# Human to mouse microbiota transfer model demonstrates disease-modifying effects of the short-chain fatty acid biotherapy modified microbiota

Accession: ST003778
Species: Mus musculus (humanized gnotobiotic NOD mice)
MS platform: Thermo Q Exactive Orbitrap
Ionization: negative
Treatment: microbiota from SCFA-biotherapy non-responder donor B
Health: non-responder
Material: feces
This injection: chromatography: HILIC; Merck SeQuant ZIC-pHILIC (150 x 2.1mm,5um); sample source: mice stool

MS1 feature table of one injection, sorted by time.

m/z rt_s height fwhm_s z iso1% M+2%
320.1289 557 3.6e5 5 - - -
371.2182 557 9.4e5 68 - - -
344.1825 557 5.5e5 64 - - -
198.0406 557 4.6e5 27 - - -
222.9741 557 4.4e5 11 - - -
191.0560 558 2.4e6 22 - - -
236.1038 558 1.3e6 20 - - -
182.0457 558 1.2e6 16 - - -
239.1033 558 7.0e5 24 - - -
390.0495 558 5.8e5 12 - - -
167.0018 558 3.9e5 13 - - -
151.0511 558 3.3e5 16 - - -
238.0831 559 2.2e6 20 - - -
134.0471 559 2.1e6 16 - - -
235.0699 559 9.6e5 16 - - -
210.0407 559 9.0e5 14 - - -
834.3772 559 8.1e5 25 - - -
191.0826 559 6.2e5 16 - - -
281.1141 559 5.7e5 49 - - -
123.0562 559 4.0e5 25 - - -
834.8803 559 3.4e5 6 - - -
369.0491 560 5.3e5 14 - - -
185.1056 560 5.0e5 31 - - -
327.1673 560 5.0e5 20 - - -
273.0978 560 3.8e5 23 - - -
331.1196 560 3.8e5 15 - - -
190.0178 561 3.0e6 18 1 10 -
227.0924 561 6.5e5 41 - - -
407.1569 562 6.6e5 20 - - -
306.0938 562 4.7e5 59 - - -
335.0606 562 4.5e5 17 - - -
337.1404 562 4.1e5 47 - - -
166.0178 562 3.5e5 12 - - -
173.0454 563 2.1e6 35 - - -
150.0559 563 1.3e6 24 - - -
121.0582 563 1.1e6 20 - - -
166.0700 563 6.1e5 25 - - -
277.0780 563 3.5e5 15 - - -
598.1486 564 3.0e6 47 - - -
332.0778 564 1.7e6 15 1 26 -
223.1086 564 1.1e6 20 - - -
116.0716 564 1.1e6 23 - - -
195.0774 564 1.0e6 19 - - -
225.0396 564 7.2e5 15 - - -
371.0976 564 5.7e5 38 - - -
275.1029 564 4.5e5 12 - - -
465.1512 564 3.6e5 19 - - -
799.1711 564 3.3e5 14 - - -
277.0386 564 3.2e5 9 - - -
271.1303 565 4.7e5 38 - - -
375.1296 565 4.6e5 24 - - -
267.1354 565 3.2e5 22 - - -
213.0515 566 2.3e6 18 - - -
399.0814 566 1.3e6 13 2 32 -
213.0880 566 9.5e5 24 - - -
370.1132 566 7.5e5 22 - - -
123.0451 566 6.9e5 21 - - -
290.0974 566 6.7e5 16 - - -
214.1196 566 6.4e5 17 - - -
359.0978 566 6.2e5 52 - - -
154.0145 566 4.3e5 14 - - -
229.0826 566 3.7e5 27 - - -
110.9756 567 2.8e6 15 - - -
212.0564 567 2.6e6 21 - - -
273.0618 567 1.7e6 26 - - -
430.0654 567 1.6e6 15 1 16 -
121.0294 567 1.2e6 16 - - -
159.0774 567 5.3e5 17 - - -
316.0344 567 3.9e5 7 - - -
413.1611 567 3.7e5 19 - - -
240.0281 567 6.7e5 16 - - -
173.0930 567 3.9e5 25 - - -
282.0971 567 3.4e5 5 - - -
407.1134 567 3.4e5 20 - - -
254.6977 567 3.2e5 14 - - -
126.0196 568 2.6e6 18 - - -
184.0728 568 1.0e6 15 - - -
267.0481 568 1.0e6 22 - - -
340.1396 568 4.0e5 22 - - -
368.1200 568 3.3e5 17 - - -
204.0511 569 2.1e6 22 - - -
145.0505 569 6.9e5 56 - - -
201.0513 569 4.5e5 23 - - -
386.1106 569 4.0e5 11 - - -
381.1311 569 3.6e5 29 - - -
479.2872 569 3.2e5 22 - - -
424.5787 570 4.8e5 33 - - -
186.0407 570 4.8e5 44 - - -
153.0375 570 4.1e5 16 - - -
504.2195 570 3.6e5 6 - - -
159.0298 571 2.8e6 17 - - -
321.0825 571 8.2e5 25 - - -
388.1239 571 4.8e5 10 - - -
392.1458 571 4.5e5 22 - - -
296.1135 571 4.0e5 15 - - -
850.1635 571 3.2e5 15 - - -
246.0981 572 1.7e6 33 - - -
112.0515 572 4.8e5 26 - - -
164.0578 573 2.1e6 15 - - -
270.1104 573 1.3e6 31 - - -
278.0701 573 7.8e5 13 - - -
163.0401 573 4.9e5 17 - - -
249.0981 573 4.9e5 57 - - -
182.9969 573 4.6e5 14 - - -
262.1297 573 4.1e5 25 - - -
300.0728 573 3.5e5 29 - - -
293.0335 573 3.3e5 18 - - -
144.1029 574 9.6e5 17 - - -
187.0248 574 7.5e5 13 - - -
221.0455 574 6.8e5 14 - - -
308.1346 574 4.9e5 27 - - -
351.1559 574 4.3e5 34 - - -
399.1420 574 3.4e5 12 - - -
323.1364 575 2.8e6 29 1 18 -
203.1036 575 1.6e6 27 - - -
176.0563 575 8.9e5 35 - - -
164.0479 575 5.1e5 14 - - -
291.0722 575 4.1e5 50 - - -
266.0663 575 3.4e5 22 - - -
188.0563 576 1.1e6 33 - - -
198.0229 576 7.9e5 13 - - -
302.0871 576 7.8e5 58 - - -
171.0661 576 6.1e5 113 - - -
338.0897 576 5.2e5 40 - - -
233.0125 576 4.8e5 12 - - -
326.0881 576 4.6e5 57 - - -
368.0987 576 4.1e5 33 - - -
162.0230 576 3.9e5 25 - - -
178.0178 576 3.5e5 14 - - -
539.1399 576 3.4e5 19 - - -
190.0720 576 2.8e6 38 - - -
222.0774 576 2.2e6 16 - - -
133.0505 576 1.5e6 51 - - -
356.1474 576 8.7e5 19 - - -
357.1191 576 6.8e5 21 - - -
214.0356 576 5.6e5 12 - - -
239.0672 576 3.3e5 22 - - -
175.0247 577 1.9e6 16 - - -
329.1032 577 1.6e6 15 - - -
282.1096 577 1.1e6 19 - - -
276.0510 577 5.2e5 22 - - -
110.9579 577 4.7e5 14 - - -
205.0909 577 4.5e5 19 - - -
180.9812 577 4.5e5 16 - - -
201.1132 577 3.7e5 21 - - -
402.1386 577 3.4e5 15 - - -
413.1657 577 3.2e5 5 - - -
307.1297 578 1.4e6 18 - - -
342.1668 578 7.2e5 57 - - -
273.0873 578 4.8e5 9 - - -
349.1402 578 3.2e5 14 - - -
372.1887 578 3.2e5 20 - - -
327.1308 579 4.2e5 14 - - -
229.0975 579 3.7e5 15 - - -
345.1314 579 3.4e5 12 - - -
504.2184 579 3.3e5 8 - - -
157.0140 579 3.2e5 24 - - -
236.0565 580 8.6e5 16 - - -
280.0823 580 3.3e5 30 - - -
191.0018 581 1.7e6 12 - - -
246.0612 581 4.9e5 16 - - -
160.0614 582 2.8e6 34 - - -
245.0932 582 2.3e6 16 - - -
412.0550 582 6.7e5 12 - - -
206.0126 582 6.2e5 17 - - -
176.9860 582 5.9e5 14 - - -
389.1556 582 5.7e5 19 - - -
191.0197 582 4.3e5 15 - - -
385.2564 582 3.7e5 19 - - -
153.0555 583 3.4e5 7 - - -
185.1056 584 4.5e5 14 - - -
291.0969 584 4.4e5 34 - - -
375.1189 585 5.5e5 18 - - -
436.9822 585 4.0e5 6 - - -
568.1380 586 1.9e6 31 1 19 -
317.1031 586 1.2e6 18 - - -
291.1086 586 8.5e5 23 - - -
477.1292 586 7.6e5 12 - - -
533.2574 586 5.9e5 19 - - -
229.0825 586 3.9e5 21 - - -
356.0984 586 3.8e5 35 - - -
283.0803 586 3.3e5 24 - - -
154.0509 586 2.8e6 18 1 12 -
216.0507 586 1.5e6 17 - - -
207.0293 586 1.1e6 9 - - -
659.3315 586 6.2e5 18 - - -
298.0928 586 4.7e5 54 - - -
220.0362 586 4.5e5 20 - - -
509.1708 586 4.1e5 8 - - -
260.0769 586 4.0e5 30 - - -
282.0287 586 3.5e5 17 - - -
333.0283 586 3.4e5 22 - - -
440.1416 586 3.4e5 15 - - -
147.0568 587 4.8e5 43 - - -
254.1029 588 1.1e6 16 - - -
466.0556 588 7.2e5 11 - - -
193.0175 588 7.0e5 31 - - -
505.7439 588 4.6e5 14 - - -
342.0780 588 4.5e5 21 - - -
229.0351 588 4.4e5 4 - - -
333.0983 588 3.9e5 12 - - -
238.1084 588 3.7e5 43 - - -
297.0613 588 3.7e5 35 - - -
317.0857 588 3.5e5 36 - - -
143.0348 589 1.7e6 40 - - -
336.1086 589 1.4e6 34 - - -
220.0821 589 1.3e6 23 - - -
229.1084 589 1.0e6 14 - - -
341.0514 589 5.5e5 20 - - -
268.0460 589 3.7e5 5 - - -
253.0831 590 9.0e5 16 - - -
223.0613 590 8.0e5 15 - - -
216.0598 590 7.0e5 24 - - -
372.1294 590 3.7e5 17 - - -
200.0564 591 2.8e6 31 - - -
469.0760 591 1.1e6 14 - - -
216.0336 591 7.2e5 17 - - -
265.0822 591 4.3e5 6 - - -
395.1450 591 3.8e5 15 - - -
99.0450 591 3.1e5 8 - - -
258.0515 592 2.2e6 15 - - -
303.1558 592 1.4e6 14 - - -
334.1142 592 1.3e6 27 - - -
279.0385 592 6.9e5 12 - - -
135.0661 592 5.3e5 17 - - -
194.0455 592 3.8e5 30 - - -
274.1289 592 3.6e5 23 - - -
271.0453 592 3.6e5 8 - - -
186.9705 592 3.3e5 16 - - -
163.0248 592 3.3e5 19 - - -
265.0443 593 1.1e6 13 - - -
220.0643 593 7.8e5 25 - - -
306.0586 593 6.8e5 13 - - -
214.0450 593 6.2e5 17 - - -
292.1041 593 5.5e5 37 - - -
183.1025 593 4.4e5 12 - - -
192.0666 593 4.1e5 29 - - -
382.1140 593 3.9e5 29 - - -
278.0964 593 3.7e5 10 - - -
327.0718 594 1.8e6 16 1 16 -
147.0449 594 1.2e6 14 - - -
412.1234 594 9.5e5 20 - - -
251.1031 594 8.7e5 20 - - -
284.1133 594 7.8e5 33 - - -
327.0442 594 5.1e5 14 - - -
413.1601 594 4.8e5 12 - - -
545.2352 594 4.6e5 8 - - -
156.0777 594 3.6e5 14 - - -
228.0513 594 3.1e5 7 - - -
446.1412 595 3.2e6 12 1 25 -
493.0983 595 8.3e5 34 - - -
167.0348 595 7.2e5 18 - - -
268.0942 595 7.1e5 25 - - -
181.0176 595 6.4e5 13 - - -
149.0454 595 5.0e5 14 - - -
204.0651 595 3.9e5 8 - - -
337.1121 595 3.9e5 14 - - -
439.0660 595 3.4e5 11 - - -
322.0933 595 3.2e5 16 - - -
240.0876 596 2.5e6 44 - - -
174.0987 596 2.3e6 14 - - -
165.0227 596 1.6e6 26 - - -
259.1183 596 1.4e6 28 - - -
290.1245 596 8.8e5 72 - - -
207.0339 596 5.7e5 6 - - -
224.0925 596 4.8e5 36 - - -
399.1422 596 4.3e5 21 - - -
381.1659 596 4.2e5 42 - - -
190.0510 596 4.1e5 46 - - -
530.1275 596 3.9e5 12 - - -
263.0227 596 3.6e5 13 - - -
281.0347 596 3.2e5 11 - - -
151.0745 596 3.2e5 8 - - -
421.1618 596 5.9e5 21 - - -
198.0406 596 5.3e5 19 - - -
130.0508 596 4.4e5 29 - - -
184.0727 597 1.4e6 16 - - -
202.0358 597 8.2e5 14 - - -
275.1017 597 8.0e5 19 - - -
363.1190 597 5.0e5 21 - - -
569.1115 597 4.5e5 23 - - -
321.1087 597 4.3e5 15 - - -
270.0613 597 3.9e5 22 - - -
255.1238 597 3.9e5 17 - - -
250.0725 597 3.4e5 9 - - -
246.0453 598 8.4e5 22 - - -
114.0195 598 4.3e5 15 - - -
373.1128 598 3.8e5 57 - - -
146.0458 599 6.4e5 30 - - -
215.1035 599 4.8e5 34 - - -
278.0900 599 4.6e5 11 - - -
448.1464 599 4.2e5 14 - - -
412.1712 599 4.1e5 15 - - -
249.0072 599 3.9e5 24 - - -
334.0602 599 3.4e5 13 - - -
310.0953 600 1.7e6 20 1 19 -
323.0771 600 1.4e6 25 - - -
122.0660 600 1.1e6 14 - - -
204.9811 600 7.7e5 14 - - -
207.0233 600 6.4e5 13 - - -
248.0581 600 4.9e5 17 - - -
268.9970 600 4.6e5 12 - - -
174.0559 600 3.4e5 32 - - -
245.1393 601 3.0e6 13 1 17 -
835.8727 601 3.7e5 11 - - -
326.0878 601 3.4e5 12 - - -
122.0246 601 3.2e5 21 - - -
331.1025 602 1.6e6 21 - - -
206.9699 602 9.0e5 8 - - -
206.9582 602 7.8e5 7 - - -
357.0857 602 5.5e5 22 - - -
201.1132 602 5.2e5 18 - - -
305.1604 602 4.9e5 41 - - -
245.0778 602 4.3e5 13 - - -
276.0730 602 3.9e5 12 - - -
436.9822 602 3.6e5 7 - - -
173.0817 603 1.3e6 31 - - -
158.0457 603 9.9e5 34 - - -
399.1876 603 5.9e5 19 - - -
461.1253 603 4.0e5 14 - - -
300.1217 603 3.4e5 9 - - -
228.0508 603 3.4e5 5 - - -
150.0558 603 3.2e5 11 - - -
244.0824 604 2.0e6 71 - - -
265.1192 604 8.2e5 11 - - -
415.0005 604 5.1e5 8 - - -
171.0298 604 4.6e5 29 - - -
357.2502 604 4.3e5 17 - - -
177.0767 604 3.8e5 27 - - -
350.1362 604 3.6e5 18 - - -
331.1210 604 3.2e5 6 - - -
463.1713 604 3.2e5 9 - - -
372.1289 604 3.2e5 16 - - -
410.0758 605 2.9e6 14 1 18 -
196.9926 605 1.0e6 17 - - -
379.1504 605 1.0e6 18 - - -
174.0406 605 9.1e5 16 - - -
149.0718 605 8.4e5 20 - - -
223.0821 605 7.6e5 35 - - -
268.9713 605 3.6e5 13 - - -
280.0829 605 3.4e5 18 - - -
228.9785 605 2.7e6 15 - - -
513.0906 605 5.7e5 10 - - -
465.1502 605 5.4e5 25 - - -
185.1055 605 4.7e5 12 - - -
384.1294 605 3.8e5 11 - - -
257.1142 605 3.6e5 20 - - -
198.0770 606 1.9e6 23 - - -
206.9808 606 1.2e6 13 - - -
198.0881 606 8.1e5 11 - - -
301.1063 606 7.0e5 13 - - -
432.0577 606 5.2e5 16 - - -
299.1364 606 4.3e5 5 - - -
87.0450 606 4.1e5 12 - - -
353.1348 606 3.7e5 9 - - -
353.0870 606 3.3e5 11 - - -
108.0453 606 3.2e5 15 - - -
96.9696 607 3.6e5 53 - - -
162.0557 607 3.4e5 14 - - -
236.0782 608 2.4e6 16 - - -
285.1090 608 1.6e6 46 - - -
199.0721 608 1.4e6 29 - - -
327.1310 608 8.9e5 15 - - -
509.1693 608 5.4e5 17 - - -
216.0875 609 2.7e6 47 - - -
311.1242 609 4.3e5 26 - - -
103.0399 609 3.8e5 35 - - -
347.0971 609 3.4e5 23 - - -
299.1232 609 3.3e5 13 - - -
189.0961 609 3.1e5 11 - - -
157.0130 610 1.3e6 13 - - -
141.0191 610 6.7e5 17 - - -
112.0515 610 6.2e5 12 - - -
388.1211 610 5.6e5 21 - - -
352.1035 610 3.9e5 7 - - -
317.0862 610 3.8e5 13 - - -
424.2081 610 3.5e5 21 - - -
273.1816 610 3.3e5 11 - - -
412.1874 611 6.2e5 9 - - -
363.1078 611 5.2e5 20 - - -
348.1290 611 4.7e5 45 - - -
430.1342 611 4.6e5 21 - - -
381.1299 611 4.3e5 18 - - -
394.1350 611 3.7e5 7 - - -
301.0565 611 3.7e5 5 - - -
248.0772 611 3.5e5 9 - - -
539.1376 612 6.2e5 17 - - -
373.1132 612 5.0e5 15 - - -
255.0984 612 4.6e5 16 - - -
237.0404 612 4.5e5 12 - - -
116.0352 612 4.1e5 53 - - -
273.1339 612 3.5e5 11 - - -
318.1201 612 3.3e5 8 - - -
379.1322 612 3.3e5 7 - - -
181.0505 613 1.2e6 19 - - -
292.0822 613 1.1e6 19 - - -
273.0381 613 7.7e5 20 - - -
270.0738 613 3.7e5 14 - - -
218.1119 613 3.3e5 10 - - -
110.0358 614 9.7e5 15 - - -
